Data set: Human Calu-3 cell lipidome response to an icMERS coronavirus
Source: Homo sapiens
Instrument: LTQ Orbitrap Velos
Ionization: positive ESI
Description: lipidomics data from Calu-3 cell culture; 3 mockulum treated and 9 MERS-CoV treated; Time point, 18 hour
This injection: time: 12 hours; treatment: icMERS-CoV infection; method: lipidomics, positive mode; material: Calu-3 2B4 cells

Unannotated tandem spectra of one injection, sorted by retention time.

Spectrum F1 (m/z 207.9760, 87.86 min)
strong (>30%): 191.1862 190.2010 180.2102 165.9212 151.1032
medium (5-30%): 173.0894 166.8727 162.1007 147.9698 136.1137 124.1667 120.0835 116.1115 111.9933 110.1214
weak (<5%): 154.1021 152.0837 149.1711

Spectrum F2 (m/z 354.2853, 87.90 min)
strong (>30%): 337.3191 175.0692 102.9989
medium (5-30%): 336.2490 319.3083 318.2635 296.1024 267.0624
weak (<5%): 338.2611 295.0607 293.2853 285.0485 280.2464 268.9827 226.1528 181.0464 133.8405 119.0218

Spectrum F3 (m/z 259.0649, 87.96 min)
strong (>30%): 241.1050 217.1196 199.1447 157.0038
medium (5-30%): 243.1980 242.1561 229.1920 218.1547 215.0850 211.1186 205.1274 203.2538 201.0964 176.9593 175.0822 149.0017 137.1419 123.0960

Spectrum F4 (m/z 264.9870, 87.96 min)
strong (>30%): 264.9874 223.9783 222.9771
medium (5-30%): 247.2425 224.9791 221.9929

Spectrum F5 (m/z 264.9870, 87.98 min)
strong (>30%): 247.2296
medium (5-30%): 248.2328 223.1856 207.0751 205.2471 181.1205 177.1559 163.1101 149.0743 137.1585 111.0609 97.1257
weak (<5%): 219.2160 209.2355 206.1248 191.1173 151.0624 109.0331

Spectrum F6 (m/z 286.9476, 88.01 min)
strong (>30%): 177.0677 104.9922
weak (<5%): 274.3306 267.7237 205.0454 125.0012 114.0232

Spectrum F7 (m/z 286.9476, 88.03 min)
strong (>30%): 269.2428 104.8771
medium (5-30%): 270.1918 229.0541 228.1441 226.8163 213.1157 205.0065 177.0636 159.1571
weak (<5%): 259.1762 252.0884 245.1129 244.0375 217.1456 202.1045 155.0550 133.8630

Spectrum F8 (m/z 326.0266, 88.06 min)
strong (>30%): 266.9896 266.0056 224.9790
weak (<5%): 223.9781

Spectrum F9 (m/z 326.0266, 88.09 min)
strong (>30%): 308.2405 266.9738 265.9884
medium (5-30%): 309.1627 307.3276 291.3046 284.1628 283.1182 268.1686 241.2247
weak (<5%): 298.3709 290.2524 280.3083 270.2728 265.1750 263.2217 250.2547 220.1648

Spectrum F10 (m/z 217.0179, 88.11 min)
strong (>30%): 199.0536 172.9934 157.1249 155.0224
medium (5-30%): 157.9582 147.1649 129.0224 115.0501 111.0035 59.0042
weak (<5%): 190.1955 180.9843 175.0181 171.1097 159.1396 123.1013 121.1189 114.1277

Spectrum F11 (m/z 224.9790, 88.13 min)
strong (>30%): 207.2070
medium (5-30%): 208.0826 197.1438 189.0909 183.1867 182.1389 181.2094 179.1209 168.1715 165.0269 151.1449 137.0450
weak (<5%): 167.0494 163.1033 140.8755 123.1368 111.0688 97.0506

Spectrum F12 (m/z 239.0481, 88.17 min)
strong (>30%): 221.1231 196.9749 178.9431
medium (5-30%): 222.2293 196.0116 181.1929 133.0653
weak (<5%): 203.1988 195.0593 193.1523 182.1879 177.0363 165.2061 150.9106 138.0252 124.0940

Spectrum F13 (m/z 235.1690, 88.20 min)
strong (>30%): 217.1679 192.9919
medium (5-30%): 218.1806 207.0914 191.0691 179.0809 177.1399 175.0519
weak (<5%): 199.0946 194.0802 191.9788 180.1164 176.0857 165.0369 150.0306 135.0170 133.0147 123.0779

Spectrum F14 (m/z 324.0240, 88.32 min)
strong (>30%): 307.2289 306.2932 265.0497 264.0073
medium (5-30%): 305.3059 296.2021 289.1784 288.1893 280.2268 278.3004 268.1341 267.0262 265.9877 248.1585 246.1376 239.0712 186.9848 153.9852

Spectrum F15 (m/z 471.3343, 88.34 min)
strong (>30%): 453.3521 413.3580 411.2051 386.0262
medium (5-30%): 456.2296 454.3223 429.1218 427.3440 414.1691 412.3899 397.1433 389.0610 339.3365 325.2269 311.2195 288.9626 271.2516 197.0388

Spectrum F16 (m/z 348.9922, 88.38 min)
strong (>30%): 331.3702
medium (5-30%): 333.1472 332.2686 313.3740 307.8871 305.2723 292.2361 291.1899 289.1703 276.1943 267.0841 247.2250 236.2207 235.1262 221.1111 195.1516 192.7952 186.9773

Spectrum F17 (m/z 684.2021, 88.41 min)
strong (>30%): 429.0882 359.0288 355.0701 341.0178 221.0846
medium (5-30%): 569.4023 475.0023 400.9847 299.0613 285.0096 281.0514 267.0005 239.0951 225.0430 223.0633 207.0335 149.0449 147.0661

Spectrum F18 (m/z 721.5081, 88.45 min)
strong (>30%): 704.7071 703.6987 675.8874 663.6233 662.6158 661.5298 639.3646
medium (5-30%): 705.6515 702.6788 694.7467 685.6543 677.1277 658.0413 637.1087 578.2272 557.2399 489.7192 397.4229

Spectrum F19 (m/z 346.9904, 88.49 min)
strong (>30%): 329.2705 305.1504
medium (5-30%): 319.2686 311.0786 306.2255 303.2225 302.1871 290.2527 289.1630 287.1613 285.2689 264.9330 262.2622 209.0603 187.1142 149.0712 127.0846 117.0241

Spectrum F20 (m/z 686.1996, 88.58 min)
strong (>30%): 431.0862 430.1354 429.1127
medium (5-30%): 669.5898 668.6157 667.7325 447.2092 357.0580 356.0860 355.0826 343.1177 341.0686
weak (<5%): 628.3337 627.4910 626.5214 625.6202 601.2941 598.6075

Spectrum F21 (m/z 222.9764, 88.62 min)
strong (>30%): 205.1042
medium (5-30%): 209.0028 206.9424 206.0583 204.1963 195.1384 187.1805 181.9945 181.1187 177.1537 165.0704 163.0334 153.0740 147.1721 133.0071 125.0213 122.9972 113.0806

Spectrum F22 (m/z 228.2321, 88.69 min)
strong (>30%): 211.1095 210.1512 193.1656 168.1067 128.0303
medium (5-30%): 200.0178 187.9259 187.0165 186.0411 183.0955 182.2149 175.1543 170.1376 169.1739 133.1668 113.1165 112.1221 109.0952

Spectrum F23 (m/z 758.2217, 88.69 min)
strong (>30%): 429.0886 415.0367 359.0288 355.0703 341.0181 299.0619 281.0513 221.0849 184.0736 149.0450
medium (5-30%): 503.1082 475.0033 344.9802 295.1024 285.0086 239.0943 225.0431 147.0658

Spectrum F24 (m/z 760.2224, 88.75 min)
strong (>30%): 743.5931 505.1230 281.0746 183.9850
medium (5-30%): 742.7831 741.8116 700.9093 504.3145 503.2305 431.1960 430.1276 429.1788 355.1668 299.0369 283.0474 282.0654
weak (<5%): 699.6265 301.0276

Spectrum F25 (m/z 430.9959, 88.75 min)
strong (>30%): 208.9535 98.9840
medium (5-30%): 320.9211 312.3009 311.2943 210.9504 104.9924
weak (<5%): 371.3343 362.1745 361.0362 343.0150 341.3305 321.9695 287.0710 271.7355 184.9899 156.9438 149.1185

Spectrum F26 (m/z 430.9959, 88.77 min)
strong (>30%): 320.9309 318.8519
medium (5-30%): 423.5154 413.4218 412.8010 389.2591 373.1172 371.2417 348.9882 343.0936 342.0346 321.9058 311.3725 237.0526 208.9148 104.9221
weak (<5%): 368.2892 210.9769

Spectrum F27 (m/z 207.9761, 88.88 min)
strong (>30%): 207.9762
weak (<5%): 166.0867 151.1232 148.0750 138.1285 138.0927 138.0714 98.0963

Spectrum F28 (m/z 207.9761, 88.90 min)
strong (>30%): 191.1477 190.1705
medium (5-30%): 180.2158 167.0024 166.0801 162.1034 151.0782 150.1038 149.0782 148.0665 132.1110 113.1399 111.0050 97.0737
weak (<5%): 122.0647 115.8892

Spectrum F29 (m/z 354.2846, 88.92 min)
strong (>30%): 337.2231 175.1552 102.9928
medium (5-30%): 336.2947 318.2340 295.0792 294.3394 267.0703
weak (<5%): 313.1929 309.2606 296.1720 285.0972 270.0861 269.1024 182.1645 169.0706 166.1849 155.1034

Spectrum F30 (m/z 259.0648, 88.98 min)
strong (>30%): 241.1896 216.9735
medium (5-30%): 242.1458 240.1127 223.1638 213.1316 201.1799 199.9688 199.1716 185.0740 181.1554 179.1784 177.1165 175.1112 161.1521 156.9222 130.9191 105.0049

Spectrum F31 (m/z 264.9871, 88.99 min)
strong (>30%): 264.9873 223.9783 222.9771
medium (5-30%): 224.9791 221.9930
weak (<5%): 247.2423

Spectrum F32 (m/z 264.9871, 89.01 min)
strong (>30%): 247.1716
medium (5-30%): 248.2203 205.1371 151.1304 135.0609 123.0558 95.0965
weak (<5%): 237.1836 229.1357 223.0821 219.1721 207.0574 181.0829 177.1193 165.1939 137.1390 121.0232 109.1301

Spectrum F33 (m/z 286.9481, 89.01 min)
strong (>30%): 104.9922
medium (5-30%): 177.0677
weak (<5%): 224.9648 205.0451 147.8438

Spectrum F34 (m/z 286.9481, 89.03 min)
strong (>30%): 269.2410 104.9239
medium (5-30%): 270.2329 268.3245 245.1260 244.0482 230.1430 229.0475 227.1268 213.1875 205.0419 177.0147 175.0733 155.0431 113.0821
weak (<5%): 259.3258 243.2194 216.1612

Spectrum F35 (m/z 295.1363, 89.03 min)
strong (>30%): 277.2097 237.0566 235.1277 207.1010 180.9157 179.0267 178.9734 162.0008 146.8179 138.0002 123.0814
medium (5-30%): 156.8429 143.8881

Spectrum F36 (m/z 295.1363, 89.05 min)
strong (>30%): 277.2233 235.0631
medium (5-30%): 278.2231 259.1579 253.0822 249.2240 239.2415 237.2097 236.1189 224.9126 221.1822 209.0298 207.0519 179.0804 177.2101 165.1687 155.1443 137.1138

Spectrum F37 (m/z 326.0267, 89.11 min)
strong (>30%): 308.3535 267.0410 265.9892
medium (5-30%): 309.2865 307.3303 268.1652
weak (<5%): 290.2626 283.2119 252.2182 250.9578 244.1050 241.0845 219.1767 212.1578 193.0866 182.0806 138.0938 123.0052

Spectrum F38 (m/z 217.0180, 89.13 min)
strong (>30%): 199.0917 173.1487 157.1133 155.0110
medium (5-30%): 200.0228 182.2174 175.2058 170.1407 159.0837 158.0906 130.0598 115.0483 111.0540
weak (<5%): 181.0451 175.9901 143.0420 99.1103 81.0295

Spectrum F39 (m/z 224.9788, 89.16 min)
strong (>30%): 207.1335
medium (5-30%): 208.1156 197.1991 189.1383 183.1956 182.1793 179.1573 168.2152 167.1648 165.1403 164.0353 137.8359 124.1485 123.1013
weak (<5%): 184.0257 161.1086 139.9299 127.0995

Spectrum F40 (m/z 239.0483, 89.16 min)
strong (>30%): 197.0407 180.9953 179.0270 138.0005
medium (5-30%): 196.0397 195.0361 182.1541 180.0114 162.0006 156.0113 117.9713 116.9680
weak (<5%): 222.1862 221.2021 196.1687 138.9844 133.0857 120.9732

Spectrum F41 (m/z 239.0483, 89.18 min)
strong (>30%): 221.2195 197.0277 178.9391
medium (5-30%): 222.1812 203.1495 196.1043 182.1169 181.1034 133.0650
weak (<5%): 195.1083 193.1494 179.8358 177.1579 165.0535 155.2015 139.0488 124.1389 123.0788

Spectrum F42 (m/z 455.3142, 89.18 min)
strong (>30%): 455.3118
medium (5-30%): 329.1747 315.1577
weak (<5%): 350.1517 332.8175 295.3091 267.1216 209.0794 182.9219 179.1417 143.9682 109.1018 104.1432

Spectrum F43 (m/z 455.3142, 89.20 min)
strong (>30%): 455.3205
medium (5-30%): 437.3355
weak (<5%): 446.7425 438.3360 420.2436 419.2643 397.1418 396.4346 395.1709 381.3157 372.9720 371.1750 367.4189 329.2928 323.2220 315.1607 282.8943 240.0859

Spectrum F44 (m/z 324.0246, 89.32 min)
strong (>30%): 307.1931 306.2125 264.9722 263.9713
medium (5-30%): 305.2451 296.3001 289.2110 282.1972 278.2903 267.0790 265.9825 262.1122 249.2185 239.0904 180.0264 83.0142
weak (<5%): 243.0920 194.2207

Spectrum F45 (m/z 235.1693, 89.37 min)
strong (>30%): 217.2238 192.9663
medium (5-30%): 218.1327 179.1267 177.1710 176.1309 175.1339
weak (<5%): 208.2179 194.0617 191.2071 190.1534 180.1787 163.0298 151.1906 119.1356 109.1013

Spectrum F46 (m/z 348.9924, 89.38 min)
strong (>30%): 323.6965 300.8404 222.9763 202.2086 184.9855 182.0864 165.7973 145.1850 107.0785 104.9923

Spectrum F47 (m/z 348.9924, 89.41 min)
strong (>30%): 331.3044
medium (5-30%): 340.3596 332.3512 330.2263 313.3405 307.0774 303.3414 291.1268 290.1480 289.1719 266.9734 261.2174 245.1778 238.0602 237.0862 195.0989 176.9778 123.0698

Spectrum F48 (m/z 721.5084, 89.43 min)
strong (>30%): 704.6994 703.8688 703.0035 663.6342 661.4774 639.4227 616.3521
medium (5-30%): 694.7867 691.7566 686.5315 685.6722 678.3719 662.2434 645.5008 641.8600 637.4041 636.3721 589.5441

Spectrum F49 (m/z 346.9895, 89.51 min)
strong (>30%): 329.3507 287.1741
medium (5-30%): 338.7108 330.2298 328.3853 305.0771 303.2645 289.1837 288.1104 285.9758 271.1390 265.0269 239.1776 231.1891 205.1318 203.1801 201.1834 161.1075

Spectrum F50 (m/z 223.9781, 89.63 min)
strong (>30%): 207.0324 206.1975 164.0136 149.0281
medium (5-30%): 207.8859 183.0209 181.9845 181.1075 167.0520 166.1643 165.1403 148.0063 147.0909 138.1614 124.1405 115.9634 111.1369 110.0676

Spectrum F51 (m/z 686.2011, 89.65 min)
strong (>30%): 668.6497 667.6745 431.1297 430.1098 429.1705
medium (5-30%): 669.6467 628.5193 626.1108 601.2087 583.7023 571.2668 357.1428 356.1211 355.1462 343.1403 342.1031 341.0993 283.1360

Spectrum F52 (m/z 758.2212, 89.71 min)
strong (>30%): 429.0894 415.0368 359.0290 355.0701 341.0179 299.0619 281.0515 221.0843 184.0736 149.0450
medium (5-30%): 503.1085 344.9771 326.9666 239.0959 225.0433 207.0323 167.0550 147.0657

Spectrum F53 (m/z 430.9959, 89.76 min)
strong (>30%): 98.9840
medium (5-30%): 311.2950 210.9504 208.9530 104.9921
weak (<5%): 412.4062 361.0262 343.0181 312.2979 200.8242 184.9855 148.1738

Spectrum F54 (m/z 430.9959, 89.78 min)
strong (>30%): 413.3947 320.8989 318.9395
medium (5-30%): 414.2196 412.2445 395.3455 388.4076 387.3930 385.0340 373.0402 371.2836 361.1353 348.9940 347.1345 343.0737 211.0217 208.9155 105.0196

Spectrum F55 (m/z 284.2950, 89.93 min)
strong (>30%): 267.2590 266.2022
medium (5-30%): 249.2748 248.3098 242.1900 227.1330 225.1488 224.0641 207.1353 203.1144 197.1013 137.0565
weak (<5%): 239.1598 238.1859 210.2346 172.1470 134.9423 123.0331

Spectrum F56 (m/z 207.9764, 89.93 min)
strong (>30%): 207.9763
weak (<5%): 198.9885 191.0701 190.1222 166.9283 166.0866 145.8285

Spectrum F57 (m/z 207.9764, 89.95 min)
strong (>30%): 191.0718 180.1472 166.0494 124.0951
medium (5-30%): 193.0428 191.8212 190.1049 173.1645 170.1268 167.8215 167.0113 165.0757 151.0031 149.0458 148.1682 136.0146 116.0161
weak (<5%): 108.1320

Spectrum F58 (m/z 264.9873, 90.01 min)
strong (>30%): 264.9873 223.9783 222.9770
medium (5-30%): 224.9790 221.9928
weak (<5%): 247.2422

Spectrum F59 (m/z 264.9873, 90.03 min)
strong (>30%): 247.1955
medium (5-30%): 248.1781 229.1885 223.1364 205.1478 149.1840 137.0199 123.1111 109.0420 95.0732
weak (<5%): 246.2210 219.1891 207.1675 165.1698 163.1063 153.1409 111.0320 81.1128

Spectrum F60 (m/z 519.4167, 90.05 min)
strong (>30%): 501.4954
medium (5-30%): 511.2233 510.3917 502.4286 483.3784 477.3801 473.5293 462.3694 461.4809 460.6967 459.4112 458.2127 457.4469 445.3078 437.2368 367.3269 281.1009 235.1781

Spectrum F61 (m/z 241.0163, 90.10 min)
strong (>30%): 223.1661 181.9715 181.0053
medium (5-30%): 205.2568 199.1566 195.2099 183.1135
weak (<5%): 224.2201 200.0382 179.9716 125.1679
